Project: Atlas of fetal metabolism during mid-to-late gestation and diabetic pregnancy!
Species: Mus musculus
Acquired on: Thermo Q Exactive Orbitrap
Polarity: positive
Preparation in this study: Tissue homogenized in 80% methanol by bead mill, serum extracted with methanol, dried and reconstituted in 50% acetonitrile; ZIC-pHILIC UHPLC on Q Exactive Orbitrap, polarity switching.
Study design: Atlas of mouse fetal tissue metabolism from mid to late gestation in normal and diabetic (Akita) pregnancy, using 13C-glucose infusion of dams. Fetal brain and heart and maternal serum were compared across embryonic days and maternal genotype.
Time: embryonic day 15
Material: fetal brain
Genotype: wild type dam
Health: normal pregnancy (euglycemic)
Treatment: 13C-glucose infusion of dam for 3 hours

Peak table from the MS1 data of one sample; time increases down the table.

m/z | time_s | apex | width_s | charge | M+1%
180.002 | 1282 | 7.7e3 | 161 | - | -
217.949 | 1282 | 6.0e3 | 153 | - | -
306.927 | 1282 | 5.5e3 | 154 | - | -
419.891 | 1282 | 4.4e3 | 129 | - | -
471.882 | 1282 | 4.1e3 | 28 | - | -
232.118 | 1282 | 4.0e3 | 80 | - | -
163.029 | 1286 | 2.4e4 | 223 | - | -
163.032 | 1286 | 1.4e4 | 163 | - | -
200.950 | 1286 | 4.3e3 | 66 | - | -
212.174 | 1289 | 5.9e4 | 24 | - | -
212.128 | 1289 | 5.1e4 | 34 | - | -
294.024 | 1289 | 8.7e3 | 163 | - | -
437.897 | 1289 | 6.8e3 | 157 | - | -
205.118 | 1289 | 4.2e3 | 150 | - | -
142.005 | 1293 | 2.2e4 | 171 | - | -
240.047 | 1293 | 7.1e3 | 164 | - | -
122.970 | 1293 | 5.0e3 | 157 | - | -
171.089 | 1296 | 5.0e3 | 97 | - | -
212.061 | 1300 | 5.1e4 | 28 | - | -
233.967 | 1300 | 1.8e4 | 170 | - | -
325.960 | 1300 | 7.8e3 | 154 | - | -
180.086 | 1300 | 5.4e3 | 178 | - | -
382.199 | 1300 | 4.6e3 | 112 | - | -
147.168 | 1300 | 4.1e3 | 59 | - | -
348.978 | 1300 | 3.8e3 | 70 | - | -
239.931 | 1303 | 3.9e3 | 63 | - | -
273.959 | 1307 | 6.4e4 | 170 | - | -
196.966 | 1307 | 1.1e4 | 164 | - | -
260.942 | 1307 | 4.5e3 | 83 | - | -
541.041 | 1307 | 3.6e3 | 31 | - | -
119.040 | 1310 | 1.3e5 | 216 | - | -
212.129 | 1310 | 5.3e4 | 24 | - | -
274.993 | 1310 | 3.0e4 | 184 | - | -
199.996 | 1310 | 1.6e4 | 161 | - | -
162.045 | 1310 | 1.6e4 | 226 | - | -
140.021 | 1310 | 7.3e3 | 174 | - | -
337.939 | 1310 | 7.2e3 | 150 | - | -
245.019 | 1310 | 6.7e3 | 161 | - | -
375.924 | 1310 | 5.4e3 | 140 | - | -
379.898 | 1310 | 4.4e3 | 69 | - | -
201.159 | 1310 | 4.4e3 | 31 | - | -
112.051 | 1310 | 4.3e3 | 126 | - | -
96.024 | 1310 | 3.8e3 | 63 | - | -
226.107 | 1310 | 3.5e3 | 31 | - | -
220.919 | 1314 | 5.4e3 | 111 | - | -
251.993 | 1314 | 4.8e3 | 70 | - | -
471.882 | 1314 | 4.1e3 | 45 | - | -
135.080 | 1314 | 4.0e3 | 126 | - | -
334.960 | 1314 | 3.5e3 | 66 | - | -
244.933 | 1314 | 3.3e3 | 28 | - | -
178.968 | 1317 | 1.2e4 | 157 | - | -
437.923 | 1317 | 6.8e3 | 157 | - | -
275.977 | 1317 | 5.5e3 | 150 | - | -
274.943 | 1321 | 2.0e4 | 164 | - | -
156.002 | 1321 | 1.1e4 | 161 | - | -
124.004 | 1321 | 6.5e3 | 150 | - | -
282.924 | 1321 | 5.8e3 | 146 | - | -
259.962 | 1321 | 5.6e3 | 146 | - | -
281.970 | 1321 | 5.5e3 | 143 | - | -
258.928 | 1321 | 3.8e3 | 38 | - | -
283.281 | 1321 | 3.7e3 | 42 | - | -
177.148 | 1321 | 3.5e3 | 21 | - | -
174.149 | 1321 | 3.5e3 | 24 | - | -
212.177 | 1324 | 5.5e4 | 21 | - | -
419.914 | 1324 | 8.4e3 | 118 | - | -
403.936 | 1324 | 8.3e3 | 157 | - | -
188.024 | 1324 | 6.4e3 | 198 | - | -
275.956 | 1324 | 5.1e3 | 133 | - | -
175.107 | 1324 | 3.9e3 | 41 | - | -
423.181 | 1324 | 3.9e3 | 24 | - | -
189.122 | 1324 | 3.9e3 | 35 | - | -
167.147 | 1324 | 3.6e3 | 17 | - | -
216.047 | 1327 | 1.4e4 | 171 | - | -
168.043 | 1327 | 1.1e4 | 219 | - | -
450.009 | 1327 | 6.6e3 | 160 | - | -
203.993 | 1327 | 6.3e3 | 150 | - | -
415.915 | 1327 | 4.6e3 | 83 | - | -
212.059 | 1331 | 4.4e4 | 35 | - | -
277.957 | 1331 | 1.4e4 | 170 | - | -
355.945 | 1331 | 3.2e3 | 28 | - | -
212.127 | 1334 | 5.5e4 | 28 | - | -
173.017 | 1334 | 3.1e4 | 167 | - | -
174.001 | 1334 | 2.9e4 | 167 | - | -
251.977 | 1334 | 2.2e4 | 174 | - | -
95.040 | 1334 | 1.4e4 | 195 | - | -
138.070 | 1334 | 7.6e3 | 198 | - | -
155.990 | 1334 | 6.6e3 | 168 | - | -
118.006 | 1334 | 5.5e3 | 157 | - | -
118.100 | 1334 | 5.2e3 | 66 | - | -
201.123 | 1334 | 4.8e3 | 52 | - | -
104.082 | 1334 | 4.0e3 | 31 | - | -
118.091 | 1334 | 3.4e3 | 21 | - | -
141.051 | 1338 | 4.3e4 | 205 | - | -
250.993 | 1338 | 4.0e4 | 170 | - | -
195.982 | 1338 | 3.3e4 | 167 | - | -
121.019 | 1338 | 3.1e4 | 219 | - | -
212.010 | 1338 | 3.0e4 | 28 | - | -
212.136 | 1338 | 1.6e4 | 156 | - | -
174.013 | 1338 | 6.8e3 | 150 | - | -
218.984 | 1338 | 5.6e3 | 143 | - | -
